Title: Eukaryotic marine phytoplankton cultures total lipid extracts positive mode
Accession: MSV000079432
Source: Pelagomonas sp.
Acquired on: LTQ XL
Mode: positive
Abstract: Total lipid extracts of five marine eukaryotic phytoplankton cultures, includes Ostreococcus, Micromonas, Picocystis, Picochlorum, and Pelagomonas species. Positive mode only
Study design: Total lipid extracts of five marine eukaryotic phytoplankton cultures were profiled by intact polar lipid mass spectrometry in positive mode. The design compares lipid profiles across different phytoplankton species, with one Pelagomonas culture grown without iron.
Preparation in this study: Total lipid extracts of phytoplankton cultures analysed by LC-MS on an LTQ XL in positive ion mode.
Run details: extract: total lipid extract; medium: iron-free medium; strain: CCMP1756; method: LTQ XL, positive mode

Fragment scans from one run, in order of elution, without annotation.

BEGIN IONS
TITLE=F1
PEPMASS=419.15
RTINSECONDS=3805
126.953 40
149.021 100
166.939 9
274.252 21
274.892 92
282.804 25
293.046 46
300.858 8
302.889 7
350.819 19
351.941 6
358.902 8
360.870 10
401.085 6
END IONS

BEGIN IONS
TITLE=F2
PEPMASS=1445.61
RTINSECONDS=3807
1267.962 20
1305.536 19
1307.171 22
1308.792 16
1343.819 15
1395.385 41
1397.589 15
1405.980 17
1408.801 22
1412.176 25
1415.107 68
1425.014 100
1427.006 28
1428.036 15
END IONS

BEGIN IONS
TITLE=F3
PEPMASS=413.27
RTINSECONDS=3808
171.004 9
188.948 10
216.926 5
276.811 3
294.907 3
301.156 100
302.148 14
328.876 4
344.846 9
352.918 10
353.957 3
354.884 9
376.948 3
395.346 3
END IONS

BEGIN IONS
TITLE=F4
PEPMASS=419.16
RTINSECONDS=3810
126.916 44
148.959 100
167.036 10
274.232 18
274.836 95
282.017 9
282.856 22
293.049 46
300.984 5
302.926 5
332.845 5
350.898 19
360.010 6
360.830 11
END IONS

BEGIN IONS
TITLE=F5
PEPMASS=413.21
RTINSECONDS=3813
170.985 10
188.942 9
216.954 5
276.972 4
301.146 100
302.147 17
326.933 3
328.969 4
344.847 13
352.873 7
353.899 4
354.909 10
376.918 3
395.171 3
END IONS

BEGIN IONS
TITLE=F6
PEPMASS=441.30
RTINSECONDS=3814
258.887 24
315.201 100
316.218 22
322.944 16
324.866 22
326.897 15
354.954 23
372.718 45
380.949 22
382.955 30
384.208 57
404.995 17
422.434 15
423.322 22
END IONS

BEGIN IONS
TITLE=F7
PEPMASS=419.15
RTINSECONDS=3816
126.956 38
148.907 86
166.990 6
274.749 100
281.852 4
282.835 20
293.054 46
300.868 6
332.803 5
334.701 4
350.903 18
358.962 7
360.681 13
401.135 8
END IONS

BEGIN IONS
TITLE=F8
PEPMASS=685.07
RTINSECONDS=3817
267.019 4
341.058 46
342.023 12
343.000 4
355.096 21
356.172 5
358.679 5
429.032 100
430.088 32
431.091 8
548.786 6
568.670 4
616.965 3
667.448 3
END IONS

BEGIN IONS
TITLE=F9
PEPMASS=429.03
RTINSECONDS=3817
340.997 100
342.034 25
358.701 14
END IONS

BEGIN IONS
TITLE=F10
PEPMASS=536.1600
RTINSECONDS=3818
281.054 74
282.084 14
398.805 20
400.884 20
408.904 11
410.959 8
418.881 11
420.958 8
466.806 12
468.889 25
503.045 41
504.023 21
518.918 100
519.941 28
END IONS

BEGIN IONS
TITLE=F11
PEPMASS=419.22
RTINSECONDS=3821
127.018 43
148.933 100
166.936 6
274.254 21
274.894 88
282.919 20
292.999 44
300.808 6
302.876 5
334.877 6
350.960 20
358.912 6
360.835 8
401.249 6
END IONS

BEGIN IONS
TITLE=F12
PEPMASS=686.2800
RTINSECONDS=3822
341.019 41
342.036 30
343.001 21
355.064 17
356.082 19
357.084 9
429.067 80
430.091 100
431.036 58
432.074 11
548.718 12
568.758 13
570.755 10
616.778 10
END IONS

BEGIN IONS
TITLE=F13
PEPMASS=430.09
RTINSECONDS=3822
340.994 100
342.004 79
342.991 39
358.780 15
359.835 11
360.758 4
END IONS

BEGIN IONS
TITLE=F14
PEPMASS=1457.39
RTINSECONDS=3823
585.245 12
784.484 5
1284.209 5
1338.364 5
1342.546 20
1370.500 7
1392.578 5
1395.375 20
1396.418 7
1417.603 6
1421.205 100
1423.105 7
1438.471 9
1439.264 7
END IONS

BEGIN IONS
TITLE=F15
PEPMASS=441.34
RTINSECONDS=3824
171.048 12
258.762 12
315.206 100
316.201 21
322.888 16
324.942 12
326.885 17
372.806 48
381.095 19
382.934 33
384.194 39
384.966 22
395.026 12
423.260 27
END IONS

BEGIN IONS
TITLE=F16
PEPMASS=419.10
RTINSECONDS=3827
126.934 37
148.944 73
167.035 5
274.775 100
281.940 7
282.783 18
293.055 41
300.948 5
302.886 5
349.745 4
350.822 13
358.902 6
360.895 7
401.203 4
END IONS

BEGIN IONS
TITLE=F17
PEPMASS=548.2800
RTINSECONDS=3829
305.127 38
410.868 26
412.838 15
418.896 10
430.752 11
432.723 18
435.028 9
475.231 100
478.778 14
480.830 13
488.759 11
490.904 11
530.244 10
531.066 25
END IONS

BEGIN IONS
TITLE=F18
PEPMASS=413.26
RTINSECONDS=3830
170.907 9
189.037 9
216.937 4
294.903 3
296.952 4
301.118 100
302.197 17
326.845 4
328.812 3
344.820 11
352.821 10
353.815 4
354.885 9
395.385 3
END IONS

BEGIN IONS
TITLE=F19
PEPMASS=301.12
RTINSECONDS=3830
170.939 67
171.979 9
188.930 100
189.995 12
END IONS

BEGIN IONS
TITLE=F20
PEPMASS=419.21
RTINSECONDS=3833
126.963 45
149.026 93
166.954 7
274.240 18
274.984 100
282.869 26
293.001 46
300.985 9
302.782 5
334.907 4
350.833 15
351.969 5
358.976 6
401.281 7
END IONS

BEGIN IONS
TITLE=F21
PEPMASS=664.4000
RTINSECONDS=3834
495.181 3
496.364 4
551.251 25
552.301 41
607.380 69
608.397 100
END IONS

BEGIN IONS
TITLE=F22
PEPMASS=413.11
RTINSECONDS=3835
170.907 7
188.986 8
216.923 6
276.860 3
301.208 100
302.224 13
326.826 4
328.864 5
344.835 11
352.908 9
353.916 5
354.905 8
394.394 4
395.249 4
END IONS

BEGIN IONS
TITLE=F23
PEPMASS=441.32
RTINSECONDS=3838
315.135 100
316.273 19
322.945 17
324.842 27
326.900 19
372.379 18
372.992 33
380.302 15
380.967 25
382.886 38
384.221 33
385.238 15
394.975 17
423.184 22
END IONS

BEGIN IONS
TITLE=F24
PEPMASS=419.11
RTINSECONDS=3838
126.973 45
148.954 100
166.953 6
274.133 19
274.841 97
281.985 5
282.899 23
293.141 47
302.898 6
349.874 5
350.822 16
358.882 8
360.798 8
401.210 7
END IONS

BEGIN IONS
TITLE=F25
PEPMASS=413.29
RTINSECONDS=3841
170.940 8
189.031 10
216.998 5
219.012 4
276.873 4
294.856 4
296.916 4
301.153 100
302.175 15
328.831 4
344.911 13
352.881 9
354.858 8
395.241 4
END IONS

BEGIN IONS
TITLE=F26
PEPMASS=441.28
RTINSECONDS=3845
256.868 14
315.149 100
322.934 20
324.923 29
326.687 20
356.745 14
372.903 55
379.952 13
380.864 19
382.925 40
384.121 42
385.041 16
394.918 19
423.177 45
END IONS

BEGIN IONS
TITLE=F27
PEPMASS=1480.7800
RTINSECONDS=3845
747.344 4
1218.749 10
1332.232 5
1366.738 7
1380.618 46
1411.248 8
1420.608 15
1423.706 100
1443.660 6
1444.558 10
1454.797 14
1459.519 11
1461.489 12
1463.481 9
END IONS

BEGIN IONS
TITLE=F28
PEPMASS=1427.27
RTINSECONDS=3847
651.865 15
961.267 16
1142.033 35
1165.850 17
1207.338 15
1234.394 17
1319.672 20
1339.844 26
1380.490 17
1382.181 32
1387.207 34
1398.478 100
1407.855 15
1409.268 18
END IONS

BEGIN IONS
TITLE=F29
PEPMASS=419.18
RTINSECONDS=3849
126.977 43
149.004 92
167.019 7
274.166 12
274.825 100
282.068 5
282.916 24
293.114 41
300.885 5
302.844 5
334.880 6
350.944 17
360.889 8
400.978 9
END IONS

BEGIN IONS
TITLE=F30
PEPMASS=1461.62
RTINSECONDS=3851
997.696 61
1122.598 37
1236.777 37
1323.610 60
1327.334 45
1334.331 37
1391.553 54
1393.805 100
1404.833 35
1413.127 49
1424.291 33
1426.396 40
1436.311 42
1437.682 45
END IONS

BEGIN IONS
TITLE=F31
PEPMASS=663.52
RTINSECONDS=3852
495.377 5
526.827 4
528.788 2
546.763 3
551.301 39
552.365 10
594.710 3
604.722 2
607.353 100
608.424 25
END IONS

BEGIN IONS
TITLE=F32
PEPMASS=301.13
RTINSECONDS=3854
154.081 3
170.895 100
172.049 11
189.033 100
190.050 11
END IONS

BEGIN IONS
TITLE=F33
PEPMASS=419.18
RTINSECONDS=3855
127.033 36
149.007 82
274.836 100
281.823 4
282.873 24
290.898 4
293.118 41
300.776 6
302.881 4
334.892 4
350.839 12
358.943 5
360.691 11
401.286 6
END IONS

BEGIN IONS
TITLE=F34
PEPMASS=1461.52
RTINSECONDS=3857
1206.322 7
1266.011 8
1344.033 12
1344.638 18
1348.008 12
1382.223 8
1388.999 9
1393.009 11
1394.717 86
1427.522 80
1436.043 100
1437.082 18
1437.854 10
1450.744 9
END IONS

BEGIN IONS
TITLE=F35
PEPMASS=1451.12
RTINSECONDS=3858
722.214 11
1194.967 13
1253.257 15
1281.109 17
1288.943 12
1358.265 15
1368.221 12
1396.337 62
1399.773 22
1403.197 37
1422.083 12
1427.149 100
1432.271 18
1434.420 19
END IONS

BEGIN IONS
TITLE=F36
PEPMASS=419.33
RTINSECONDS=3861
126.989 43
148.992 100
166.950 5
274.149 15
274.872 90
282.840 26
293.043 55
300.895 8
302.918 7
350.907 19
359.041 7
360.814 14
372.999 5
400.970 8
END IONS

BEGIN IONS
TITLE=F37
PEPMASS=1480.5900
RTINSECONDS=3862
951.955 14
1122.212 14
1140.661 9
1183.639 12
1300.217 14
1324.642 16
1411.662 11
1416.362 43
1435.571 22
1444.272 15
1445.047 100
1450.207 14
1457.351 12
1458.473 15
END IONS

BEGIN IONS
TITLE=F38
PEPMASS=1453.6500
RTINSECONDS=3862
1112.313 12
1204.983 6
1351.462 8
1360.567 6
1380.570 13
1384.165 15
1385.215 33
1405.281 6
1410.575 33
1419.374 7
1424.375 100
1427.353 59
1429.076 8
1430.842 6
END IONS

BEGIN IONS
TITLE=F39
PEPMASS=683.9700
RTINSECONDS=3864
267.048 6
325.072 6
341.079 46
342.047 7
355.126 21
429.063 100
430.134 13
546.692 6
548.712 8
566.694 6
614.877 5
664.857 8
665.512 22
666.422 15
END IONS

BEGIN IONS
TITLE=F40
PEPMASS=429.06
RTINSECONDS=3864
341.022 100
342.096 13
END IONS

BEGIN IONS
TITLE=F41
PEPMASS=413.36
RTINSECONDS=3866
170.975 10
188.945 11
217.015 5
294.747 4
296.786 3
301.130 100
302.142 17
328.821 6
344.836 12
352.838 9
354.000 3
354.900 6
374.939 3
395.140 6
END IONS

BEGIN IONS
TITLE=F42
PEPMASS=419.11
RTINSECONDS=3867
127.038 30
148.954 81
167.008 7
274.828 100
281.884 7
282.855 20
293.077 46
300.858 6
302.822 6
332.930 6
350.871 12
358.926 5
360.881 10
401.036 8
END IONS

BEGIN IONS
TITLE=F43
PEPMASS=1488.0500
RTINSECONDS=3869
472.954 25
1169.612 14
1189.648 19
1354.946 20
1366.791 21
1389.212 13
1389.851 21
1417.923 10
1420.814 14
1432.805 12
1436.447 44
1439.183 16
1449.628 53
1467.431 100
END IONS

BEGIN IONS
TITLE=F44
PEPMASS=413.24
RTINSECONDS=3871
171.061 7
189.001 8
216.965 4
218.944 3
294.943 4
296.772 4
301.170 100
302.215 16
328.882 5
344.800 11
352.882 9
354.882 9
377.017 4
395.179 4
END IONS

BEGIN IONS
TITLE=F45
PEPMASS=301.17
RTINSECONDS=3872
170.978 95
188.930 100
189.898 11
END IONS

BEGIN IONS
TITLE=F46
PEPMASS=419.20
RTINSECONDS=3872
126.927 40
148.930 81
166.880 7
224.858 6
274.800 100
282.860 22
292.994 41
300.810 8
302.818 5
350.945 11
351.891 6
358.832 6
360.905 11
400.992 7
END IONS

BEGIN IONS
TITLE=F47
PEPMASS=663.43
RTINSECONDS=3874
495.362 5
526.737 4
546.813 3
551.257 45
552.393 10
594.554 5
607.301 100
608.321 21
616.817 2
END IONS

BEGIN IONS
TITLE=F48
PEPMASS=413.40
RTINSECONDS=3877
170.952 7
188.906 9
216.916 4
218.915 3
276.855 5
296.952 3
301.157 100
302.256 13
328.841 4
344.761 14
352.898 8
354.901 7
377.007 3
395.263 4
END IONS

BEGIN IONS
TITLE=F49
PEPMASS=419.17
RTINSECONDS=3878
127.021 46
148.927 94
166.996 8
274.244 17
274.945 100
282.914 22
293.056 53
300.821 5
302.902 10
350.830 18
351.820 5
358.796 10
360.833 8
401.127 7
END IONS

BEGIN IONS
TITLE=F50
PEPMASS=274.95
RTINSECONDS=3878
84.960 3
127.019 45
148.956 100
163.051 12
206.822 7
239.223 12
END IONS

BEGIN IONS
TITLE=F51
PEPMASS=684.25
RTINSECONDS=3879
267.028 6
325.074 5
341.073 53
342.046 9
355.095 22
358.767 5
429.045 100
429.998 31
546.719 9
548.771 7
566.754 4
614.656 5
616.878 5
666.367 15
END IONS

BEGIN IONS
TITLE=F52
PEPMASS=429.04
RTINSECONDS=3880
341.054 100
342.029 22
358.677 12
359.704 2
END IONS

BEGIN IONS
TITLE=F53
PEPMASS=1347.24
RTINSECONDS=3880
490.296 36
888.192 33
1117.090 60
1141.927 35
1250.069 36
1254.109 69
1255.425 43
1260.585 57
1277.430 100
1287.282 32
1289.252 30
1310.180 28
1312.854 42
1327.376 42
END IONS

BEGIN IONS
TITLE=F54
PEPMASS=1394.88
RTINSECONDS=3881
988.606 13
1197.850 17
1263.533 16
1327.743 28
1334.469 12
1337.325 12
1337.931 15
1348.684 30
1358.442 12
1362.595 22
1366.640 25
1370.390 21
1371.252 100
1375.048 12
END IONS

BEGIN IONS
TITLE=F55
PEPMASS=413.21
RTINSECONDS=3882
171.024 9
189.024 10
216.978 5
218.947 4
296.759 5
301.153 100
302.208 15
326.844 4
328.915 6
344.690 11
352.884 10
353.866 4
354.816 8
395.133 3
END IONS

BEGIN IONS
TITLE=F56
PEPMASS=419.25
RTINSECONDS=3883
126.951 42
149.003 96
167.029 8
274.181 17
274.872 100
281.770 4
282.765 23
283.875 4
293.111 53
300.786 9
350.906 11
358.864 8
360.798 9
401.041 7
END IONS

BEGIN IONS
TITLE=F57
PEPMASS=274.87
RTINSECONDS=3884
70.723 14
84.971 35
126.313 14
127.037 31
149.021 100
205.590 4
END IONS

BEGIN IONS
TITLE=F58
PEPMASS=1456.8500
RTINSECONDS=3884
551.434 14
964.203 26
1112.563 11
1291.180 24
1297.629 24
1322.211 35
1338.396 12
1355.649 9
1385.886 23
1410.324 10
1412.110 15
1428.299 100
1432.106 42
1435.097 17
END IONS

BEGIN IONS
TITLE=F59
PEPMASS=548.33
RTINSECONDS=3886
305.187 28
306.239 7
323.176 6
410.944 8
412.910 14
430.780 7
432.734 17
435.059 8
475.094 100
480.862 12
489.028 6
490.905 8
530.423 9
531.150 18
END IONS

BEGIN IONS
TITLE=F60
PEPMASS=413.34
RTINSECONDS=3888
170.966 7
189.019 12
218.956 4
276.892 3
294.966 3
301.123 100
302.111 17
328.769 4
344.706 15
352.801 11
353.918 3
354.810 6
376.989 4
395.130 4
END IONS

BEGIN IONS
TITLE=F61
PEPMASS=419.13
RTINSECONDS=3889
127.004 42
149.001 100
166.900 8
275.047 99
281.904 7
282.835 21
290.829 6
293.104 45
300.902 7
302.807 8
350.910 13
358.886 7
360.932 11
401.104 7
END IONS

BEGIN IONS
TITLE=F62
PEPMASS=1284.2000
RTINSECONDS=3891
763.336 83
842.657 50
1146.441 89
1149.714 59
1161.857 100
1191.787 41
1194.859 48
1224.719 87
1236.924 86
1259.082 66
1259.907 61
1262.250 47
1264.790 66
1265.529 47
END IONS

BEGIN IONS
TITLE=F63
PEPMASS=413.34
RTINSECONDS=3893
170.933 8
188.937 7
216.960 5
218.974 3
276.889 5
296.807 4
301.156 100
302.188 19
328.910 5
344.751 12
352.821 13
354.892 7
377.028 3
395.093 4
END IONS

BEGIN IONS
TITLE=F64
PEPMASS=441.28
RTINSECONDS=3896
258.840 12
315.160 100
316.198 17
322.866 20
324.950 20
326.902 14
372.868 43
380.915 36
382.102 14
382.864 23
384.150 29
395.068 13
405.089 16
423.156 23
END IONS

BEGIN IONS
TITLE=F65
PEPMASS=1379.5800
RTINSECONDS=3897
1017.685 59
1058.112 35
1118.742 100
1165.980 37
1287.852 71
1302.421 45
1310.797 39
1313.106 44
1314.745 52
1320.746 52
1339.564 40
1341.073 41
1359.100 88
1360.126 78
END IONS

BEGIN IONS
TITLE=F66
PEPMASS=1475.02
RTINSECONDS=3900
1064.429 11
1109.282 18
1165.330 8
1200.344 24
1405.416 19
1414.428 11
1418.982 8
1424.277 100
1429.402 15
1437.954 26
1442.251 16
1450.980 8
1455.967 10
1460.586 14
END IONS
